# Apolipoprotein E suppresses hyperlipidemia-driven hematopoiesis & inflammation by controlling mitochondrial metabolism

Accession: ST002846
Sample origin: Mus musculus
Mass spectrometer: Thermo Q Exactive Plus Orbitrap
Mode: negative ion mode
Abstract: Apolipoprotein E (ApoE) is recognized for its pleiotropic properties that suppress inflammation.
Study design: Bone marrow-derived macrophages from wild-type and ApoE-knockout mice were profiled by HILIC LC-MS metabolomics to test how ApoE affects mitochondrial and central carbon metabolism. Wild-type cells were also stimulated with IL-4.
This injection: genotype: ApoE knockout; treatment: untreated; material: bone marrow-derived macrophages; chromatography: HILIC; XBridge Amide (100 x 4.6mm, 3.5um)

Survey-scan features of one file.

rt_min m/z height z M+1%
7.69 553.3242 8.8e4 - -
7.69 488.4925 8.7e4 - -
7.69 435.4897 8.6e4 - -
7.69 491.4881 8.4e4 - -
7.69 438.4855 7.7e4 - -
7.69 480.6574 7.5e4 - -
7.69 466.9838 6.7e4 - -
7.69 732.0034 6.6e4 - -
7.69 659.9994 6.6e4 - -
7.69 839.3452 6.5e4 - -
7.69 515.3267 6.3e4 - -
7.69 110.9169 5.4e4 - -
7.69 138.0198 5.3e4 - -
7.69 434.4909 5.2e4 - -
7.69 481.9888 4.9e4 - -
7.69 352.9893 4.7e4 - -
7.69 385.4819 4.0e4 - -
7.69 802.0096 3.9e4 - -
7.69 587.3300 3.5e4 - -
7.72 146.0460 5.6e5 - -
7.72 357.9820 1.6e5 - -
7.72 461.9910 1.4e5 - -
7.72 382.4864 1.1e5 - -
7.72 411.9838 9.8e4 - -
7.72 127.9436 8.5e4 - -
7.72 692.6749 8.0e4 - -
7.72 97.9650 6.7e4 - -
7.72 128.0183 6.5e4 - -
7.72 518.6548 5.5e4 3 71
7.72 180.0435 3.2e4 - -
7.75 136.8633 6.2e5 - -
7.75 112.9857 3.3e5 - -
7.75 115.0037 1.9e5 - -
7.75 129.0325 1.7e5 - -
7.75 127.9960 1.4e5 - -
7.75 103.0037 1.2e5 - -
7.75 95.9906 1.0e5 - -
7.75 193.0275 5.8e4 - -
7.75 62.0060 5.0e4 - -
7.75 159.8869 4.3e4 - -
7.78 198.9544 1.1e6 - -
7.78 330.9192 9.0e5 1 24
7.78 254.9386 5.1e5 - -
7.78 144.8698 5.0e5 - -
7.78 312.9085 4.3e5 - -
7.78 129.0194 3.9e5 - -
7.78 197.9581 2.7e5 - -
7.78 369.0686 2.6e5 - -
7.78 329.9228 2.2e5 - -
7.78 276.9317 2.1e5 - -
7.78 110.9855 1.7e5 - -
7.78 258.9209 1.5e5 - -
7.78 167.9894 1.5e5 - -
7.78 163.0402 1.3e5 - -
7.78 98.9839 1.2e5 - -
7.78 135.9210 8.5e4 - -
7.78 209.0951 8.2e4 - -
7.78 121.9441 6.3e4 - -
7.78 128.3344 6.2e4 - -
7.81 158.0824 1.1e6 1 11
7.81 157.0508 1.0e6 - -
7.81 257.1395 9.6e5 - -
7.81 161.0457 8.4e5 - -
7.81 251.1058 8.0e5 - -
7.81 189.0769 7.9e5 - -
7.81 229.1082 7.5e5 - -
7.81 229.0484 7.5e5 - -
7.81 192.9982 7.4e5 - -
7.81 273.1344 7.3e5 - -
7.81 259.1188 7.1e5 - -
7.81 271.1550 7.1e5 - -
7.81 270.9754 7.0e5 - -
7.81 211.0089 6.8e5 - -
7.81 250.9816 6.4e5 - -
7.81 173.0457 6.2e5 - -
7.81 177.0770 6.2e5 - -
7.81 243.1238 6.0e5 - -
7.81 173.9680 5.9e5 - -
7.81 145.0871 5.9e5 - -
7.81 245.1030 5.8e5 - -
7.81 171.0665 5.8e5 - -
7.81 132.8864 5.7e5 - -
7.81 235.0612 5.6e5 - -
7.81 203.0926 5.3e5 - -
7.81 278.9750 4.8e5 - -
7.81 96.9220 4.8e5 - -
7.81 257.1032 4.5e5 - -
7.81 175.0977 4.5e5 - -
7.81 209.9343 4.3e5 - -
7.81 158.9391 4.2e5 - -
7.81 251.9453 4.0e5 - -
7.81 146.8668 4.0e5 - -
7.81 102.0196 3.9e5 - -
7.81 217.1082 3.5e5 - -
7.81 275.9816 3.3e5 - -
7.81 191.0926 3.3e5 - -
7.81 145.0619 3.3e5 - -
7.81 234.9310 3.2e5 - -
7.81 271.1188 3.1e5 - -
7.81 219.0875 3.1e5 - -
